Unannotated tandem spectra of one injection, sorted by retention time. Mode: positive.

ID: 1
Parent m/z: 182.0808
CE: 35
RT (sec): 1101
# m/z INTENSITY
135.9942 25.6
164.9754 100.0
//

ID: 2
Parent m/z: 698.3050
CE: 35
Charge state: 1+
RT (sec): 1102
# m/z INTENSITY
224.0158 3.1
228.0302 2.4
294.6981 4.7
324.6690 3.7
359.1039 4.2
360.3234 38.9
379.2590 2.4
438.9584 7.3
530.1707 100.0
552.0901 3.7
553.4039 6.6
570.0542 10.1
571.2995 7.8
625.4233 3.4
//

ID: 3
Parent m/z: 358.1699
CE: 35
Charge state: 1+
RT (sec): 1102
# m/z INTENSITY
114.9828 2.8
127.0264 3.4
145.1451 2.9
179.9232 5.3
198.0541 4.5
250.2189 5.2
256.1063 5.5
257.8156 2.3
258.7771 8.0
259.8366 4.9
260.9085 3.9
271.3277 9.3
276.9072 3.0
288.9943 12.3
294.1555 35.4
295.2432 6.1
296.1216 12.6
297.0567 19.2
300.0051 3.4
305.8146 2.2
306.8141 9.4
314.0952 3.1
315.2964 2.1
316.0952 2.7
316.7161 2.1
323.9338 12.5
324.8330 100.0
337.2976 5.8
341.7585 17.8
342.7862 64.2
//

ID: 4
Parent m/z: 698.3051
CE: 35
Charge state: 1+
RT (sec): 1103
# m/z INTENSITY
294.8137 18.8
516.2175 11.3
518.0808 44.6
566.1493 36.2
568.9691 32.4
680.6309 100.0
//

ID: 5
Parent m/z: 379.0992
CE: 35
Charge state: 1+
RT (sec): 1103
# m/z INTENSITY
112.0357 8.8
118.1382 7.3
162.0926 7.1
165.0891 2.7
181.0545 32.1
182.0855 26.5
188.8198 2.2
192.9444 9.2
205.2010 6.4
208.1852 8.1
216.9002 2.4
221.1169 11.6
232.1660 2.9
247.0808 100.0
248.9866 32.5
275.2799 4.5
276.9753 3.3
289.0316 17.7
305.2792 72.0
307.1007 4.8
308.3302 15.9
321.1260 22.5
331.2056 15.7
333.1699 9.0
342.2206 7.8
358.3124 5.3
360.2768 13.3
361.2658 62.1
362.2324 13.5
//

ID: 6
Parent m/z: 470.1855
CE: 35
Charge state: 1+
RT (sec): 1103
# m/z INTENSITY
182.0494 2.6
209.0678 2.3
226.0031 3.4
240.8341 2.3
243.8238 4.4
258.7368 8.9
262.1154 26.6
265.9616 2.2
272.1497 3.6
274.1444 3.1
291.9878 15.0
294.2881 2.3
295.0379 40.0
296.0328 3.8
323.0336 3.7
335.9666 2.8
337.8990 100.0
340.0159 17.7
340.9569 20.2
341.9329 5.0
354.2713 3.3
365.1832 2.3
379.3178 8.4
380.0324 6.2
405.1590 2.6
424.1021 13.1
425.3170 2.9
//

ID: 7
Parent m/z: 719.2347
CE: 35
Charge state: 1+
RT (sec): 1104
# m/z INTENSITY
395.3942 15.6
445.7732 15.6
552.9222 19.9
674.5501 100.0
701.3140 40.6
//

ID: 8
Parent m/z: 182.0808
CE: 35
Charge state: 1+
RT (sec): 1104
# m/z INTENSITY
136.0315 26.6
164.9956 100.0
//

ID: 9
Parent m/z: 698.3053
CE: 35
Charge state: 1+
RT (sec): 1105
# m/z INTENSITY
369.1467 42.3
443.3193 45.5
569.5120 90.1
653.2238 100.0
680.2322 95.1
//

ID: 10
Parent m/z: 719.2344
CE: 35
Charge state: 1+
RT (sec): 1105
# m/z INTENSITY
379.3630 74.6
475.2469 60.8
527.1552 32.2
701.2582 100.0
//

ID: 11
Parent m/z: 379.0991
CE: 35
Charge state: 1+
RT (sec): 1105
# m/z INTENSITY
112.0052 2.4
121.0987 2.3
180.9029 25.6
183.0354 3.2
189.2060 5.6
204.2210 3.5
225.0733 9.0
234.2009 4.4
242.9387 2.7
245.1341 2.2
247.0585 100.0
264.7863 3.5
272.9402 2.1
274.0107 3.9
275.6996 2.7
277.1669 5.2
287.8768 3.2
289.0306 7.5
301.2564 4.5
304.2926 5.0
305.1988 12.5
316.0551 6.2
317.2850 4.9
318.9724 7.7
330.7639 3.1
334.1563 13.1
334.7977 7.3
349.3241 6.9
361.1984 25.0
364.3118 3.6
//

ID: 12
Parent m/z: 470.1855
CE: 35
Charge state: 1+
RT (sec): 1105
# m/z INTENSITY
162.8856 3.9
164.9410 6.0
182.0461 17.5
187.9773 2.1
223.7662 7.5
242.1851 4.9
244.0301 6.1
258.0156 7.3
259.8836 6.7
261.8782 58.8
291.8409 15.4
295.1598 12.3
308.0216 2.5
331.7015 7.1
338.0129 100.0
340.3901 27.8
341.2868 6.5
366.1277 2.6
372.1277 5.3
378.2617 3.7
379.2818 7.9
394.2552 4.9
408.3345 3.5
409.4064 3.3
424.1407 17.7
435.4731 5.2
440.0906 3.3
452.0378 2.8
//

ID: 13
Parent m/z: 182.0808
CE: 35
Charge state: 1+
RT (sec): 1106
# m/z INTENSITY
135.9971 23.9
164.9696 100.0
//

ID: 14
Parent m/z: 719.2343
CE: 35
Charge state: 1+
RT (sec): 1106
# m/z INTENSITY
289.1967 100.0
527.3036 55.5
543.1977 69.7
585.4394 42.0
//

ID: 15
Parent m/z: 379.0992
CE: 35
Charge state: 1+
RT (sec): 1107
# m/z INTENSITY
181.0703 7.8
182.1174 14.0
200.7900 2.4
215.1727 8.3
216.9187 5.3
231.0908 4.8
238.9420 11.1
241.2355 23.5
242.0456 2.6
247.2038 75.4
249.0898 3.1
263.2449 13.9
265.0938 8.5
266.1821 2.2
267.3241 15.5
273.0852 2.4
283.1318 6.1
289.1859 2.6
303.2012 2.9
305.2067 100.0
312.7014 3.8
314.8583 5.8
316.0833 4.5
317.1514 7.3
318.2421 14.7
319.0513 3.1
331.0435 20.7
332.2117 9.2
332.8874 2.9
334.3480 13.5
335.2635 11.5
360.7113 29.6
361.3976 81.9
//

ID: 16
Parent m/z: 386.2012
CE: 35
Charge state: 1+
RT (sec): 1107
# m/z INTENSITY
114.9132 17.9
118.8370 2.3
132.9896 3.6
165.1380 6.1
171.1616 6.9
179.0209 10.6
182.0696 18.9
209.1854 5.1
241.0940 9.4
254.0435 3.8
257.0521 17.2
258.1908 12.9
258.8045 35.3
264.1704 9.9
280.2131 17.9
281.2906 6.6
288.3497 4.8
294.9296 100.0
300.2181 7.6
305.1095 3.1
322.9099 29.1
323.8661 9.0
325.1609 4.5
333.2389 34.2
340.1081 38.0
355.9610 3.3
365.8963 2.8
368.2335 33.1
369.3889 9.7
371.1953 5.8
//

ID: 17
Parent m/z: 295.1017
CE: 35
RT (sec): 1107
# m/z INTENSITY
85.0235 2.7
92.9848 2.8
96.9809 43.9
114.9929 63.2
117.0493 2.9
127.1666 15.9
132.9400 34.1
145.0273 50.1
150.9931 2.7
160.9386 4.6
169.1116 14.2
172.8409 7.0
175.0685 16.9
183.2051 2.4
191.1992 3.0
193.1786 5.6
205.0493 34.4
209.2255 4.2
211.0865 4.5
214.1040 20.8
216.9666 4.7
222.9382 10.1
228.2616 11.0
229.1712 3.7
236.1067 2.9
241.0348 28.4
249.0613 46.5
250.2630 26.2
251.1368 2.7
253.8365 3.5
259.1293 100.0
271.0453 43.4
271.7869 8.9
276.1058 5.6
277.1083 55.9
285.7259 2.9
//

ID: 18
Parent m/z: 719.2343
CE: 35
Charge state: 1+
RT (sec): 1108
# m/z INTENSITY
396.8998 100.0
412.7714 53.3
440.3779 29.9
511.4761 64.7
676.0746 25.2
//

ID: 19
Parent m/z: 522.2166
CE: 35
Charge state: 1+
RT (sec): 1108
# m/z INTENSITY
165.0508 16.5
182.0140 100.0
314.1219 3.0
//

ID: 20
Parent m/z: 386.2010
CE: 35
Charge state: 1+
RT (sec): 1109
# m/z INTENSITY
127.0810 11.8
130.0164 24.9
163.0519 11.2
178.1238 21.7
182.0468 32.7
204.8494 5.9
206.2010 25.0
208.9814 16.5
236.0410 20.7
238.1198 5.9
242.0690 6.7
247.1333 4.8
253.7935 11.1
259.2510 63.7
282.1643 34.5
283.9919 9.3
289.1390 8.0
291.0195 45.9
295.2248 66.1
297.9628 21.1
326.0587 5.5
339.1447 14.9
343.3791 21.1
350.1352 9.0
366.0873 97.5
368.2298 100.0
//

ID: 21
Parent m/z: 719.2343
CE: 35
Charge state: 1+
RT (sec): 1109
# m/z INTENSITY
538.3484 34.3
673.9822 100.0
//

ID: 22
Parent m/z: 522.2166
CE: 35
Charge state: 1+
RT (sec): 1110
# m/z INTENSITY
164.9521 15.9
182.0038 100.0
314.2058 2.9
//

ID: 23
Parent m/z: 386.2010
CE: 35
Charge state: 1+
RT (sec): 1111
# m/z INTENSITY
115.0171 22.1
119.0563 15.6
163.2010 16.9
165.1695 10.0
178.1684 75.6
182.1855 80.1
205.2176 13.0
208.9041 7.9
240.9317 36.2
253.8868 7.2
258.8368 67.7
261.1112 17.6
277.1307 7.2
279.9679 24.0
281.1953 18.8
281.9182 6.6
295.2623 17.6
315.1136 13.6
324.7891 14.4
338.2769 26.2
340.3561 91.8
357.6537 19.2
366.0707 100.0
368.2526 52.4
369.1184 22.0
//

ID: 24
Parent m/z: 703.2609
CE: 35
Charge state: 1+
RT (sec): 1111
# m/z INTENSITY
300.9202 28.2
353.0143 9.5
363.2637 100.0
583.9738 33.3
626.1753 81.5
685.0081 14.3
//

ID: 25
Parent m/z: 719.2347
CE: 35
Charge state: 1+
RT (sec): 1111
# m/z INTENSITY
379.1399 48.2
380.4163 100.0
495.5665 21.8
601.0677 18.1
630.2538 44.2
642.5316 43.5
702.2050 44.9
//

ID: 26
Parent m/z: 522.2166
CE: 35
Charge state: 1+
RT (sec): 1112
# m/z INTENSITY
164.9634 16.2
182.0303 100.0
314.1269 3.1
//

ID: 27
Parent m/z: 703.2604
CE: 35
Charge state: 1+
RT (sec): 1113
# m/z INTENSITY
363.0892 30.0
533.0797 69.9
591.3079 11.1
650.8668 19.0
658.9583 50.2
684.6741 100.0
//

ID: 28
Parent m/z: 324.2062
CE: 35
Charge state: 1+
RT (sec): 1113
# m/z INTENSITY
212.1625 3.5
268.1782 100.0
//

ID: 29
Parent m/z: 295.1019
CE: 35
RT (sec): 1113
# m/z INTENSITY
96.9028 30.4
114.9481 77.4
127.0668 12.4
132.9529 31.3
139.0081 5.4
145.0425 39.2
146.9529 3.7
162.9164 3.1
167.2113 2.5
169.0331 8.1
175.1436 10.5
177.0387 2.5
181.0397 3.6
184.1478 7.3
190.0822 6.1
199.0648 5.6
205.0577 10.3
211.0558 3.2
214.1092 10.2
217.1205 4.1
223.0047 7.2
240.9560 32.4
249.0293 70.9
249.9942 5.2
250.8099 7.5
253.2636 2.3
258.9374 100.0
259.8760 3.0
271.1245 10.2
276.1928 9.7
277.0395 52.2
277.7942 4.5
//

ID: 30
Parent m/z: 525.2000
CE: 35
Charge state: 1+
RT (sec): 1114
# m/z INTENSITY
165.0143 15.7
166.0863 5.2
182.0143 100.0
182.9494 67.7
184.1945 10.4
185.0855 2.7
343.8784 3.5
347.2173 2.5
362.9930 2.2
379.1858 5.3
390.7764 2.2
395.1007 16.0
396.0798 7.0
493.6611 3.3
//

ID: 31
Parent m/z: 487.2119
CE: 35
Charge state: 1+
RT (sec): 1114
# m/z INTENSITY
145.9896 27.4
147.0371 100.0
182.0330 17.3
264.1537 6.8
279.1721 15.2
324.1937 16.1
357.8575 4.5
365.1417 7.7
383.1607 8.5
396.9900 43.8
400.9523 10.6
403.2733 11.0
407.1290 8.1
438.9871 5.2
443.2642 18.4
445.3541 10.4
449.1893 4.5
456.8966 9.2
469.1654 40.1
469.9170 10.3
478.8673 7.8
//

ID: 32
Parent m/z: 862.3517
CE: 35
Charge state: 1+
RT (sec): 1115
# m/z INTENSITY
745.4293 29.5
795.5245 100.0
//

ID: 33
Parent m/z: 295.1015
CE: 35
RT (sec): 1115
# m/z INTENSITY
97.0336 33.8
114.9813 100.0
126.9911 6.9
132.9614 30.2
145.0056 44.2
162.9292 2.9
169.1391 3.2
174.8263 12.7
187.1745 3.3
190.1021 3.5
194.8550 2.0
203.1264 4.1
204.9004 20.1
211.0539 3.2
213.1139 5.1
214.1316 10.3
214.8070 3.7
217.0960 5.0
223.0000 7.1
227.0625 2.2
228.0597 19.8
228.8192 8.9
241.0226 31.5
249.0764 25.6
250.2845 7.7
255.0765 2.7
257.9694 5.2
259.0684 80.9
277.0941 87.1
278.0085 3.0
//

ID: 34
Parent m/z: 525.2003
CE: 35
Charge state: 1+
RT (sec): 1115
# m/z INTENSITY
165.0224 15.7
166.0894 7.2
182.0496 100.0
183.0702 46.8
184.0659 7.0
185.0899 2.7
344.3650 4.3
345.1194 3.5
353.1920 2.0
354.6714 2.2
363.1689 4.6
379.1165 2.1
395.1583 12.2
396.2174 13.0
460.2542 3.2
507.3150 2.3
//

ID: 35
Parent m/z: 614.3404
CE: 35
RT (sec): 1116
# m/z INTENSITY
276.0896 10.5
423.8780 11.6
443.4553 100.0
482.5756 26.7
500.5474 37.7
523.2107 14.3
567.7145 46.9
573.0074 6.9
596.0892 17.2
//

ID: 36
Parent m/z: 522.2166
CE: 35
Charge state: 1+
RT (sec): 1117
# m/z INTENSITY
165.0571 16.8
182.0476 100.0
183.1026 17.3
184.0173 3.3
353.3407 4.5
395.1099 6.7
//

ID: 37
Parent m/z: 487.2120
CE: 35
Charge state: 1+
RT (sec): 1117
# m/z INTENSITY
146.9146 100.0
181.8930 2.4
223.9907 4.4
259.0761 4.1
291.3647 4.1
306.1534 10.5
353.1148 7.6
354.8649 8.5
365.2265 12.8
371.3808 2.3
395.0406 3.8
396.9259 6.9
400.9940 2.6
420.4049 13.5
442.9408 14.5
445.8813 7.2
467.3405 4.7
468.4808 9.3
478.0716 6.8
//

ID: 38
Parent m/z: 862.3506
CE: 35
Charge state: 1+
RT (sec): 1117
# m/z INTENSITY
730.3113 100.0
844.1434 95.0
//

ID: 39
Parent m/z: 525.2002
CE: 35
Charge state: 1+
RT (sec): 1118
# m/z INTENSITY
164.9870 20.4
166.0910 11.5
182.0303 100.0
183.1066 67.0
184.1098 13.1
272.8467 2.5
354.2444 7.2
362.7035 4.0
379.1910 3.7
393.0172 2.5
395.1218 22.1
396.3180 8.2
479.0490 2.5
507.2165 2.1
//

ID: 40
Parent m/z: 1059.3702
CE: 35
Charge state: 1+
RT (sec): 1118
# m/z INTENSITY
961.3949 100.0
1013.4235 34.6
//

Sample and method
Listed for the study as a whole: Petroselinum crispum, blank sample
MS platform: LTQ-FT (Thermo Fisher Scientific)
This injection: tissue: root; organism: Petroselinum crispum; cultivar: Paramount; treatment: cultivation shelf grown
Study: LC-MS analysis of parsley
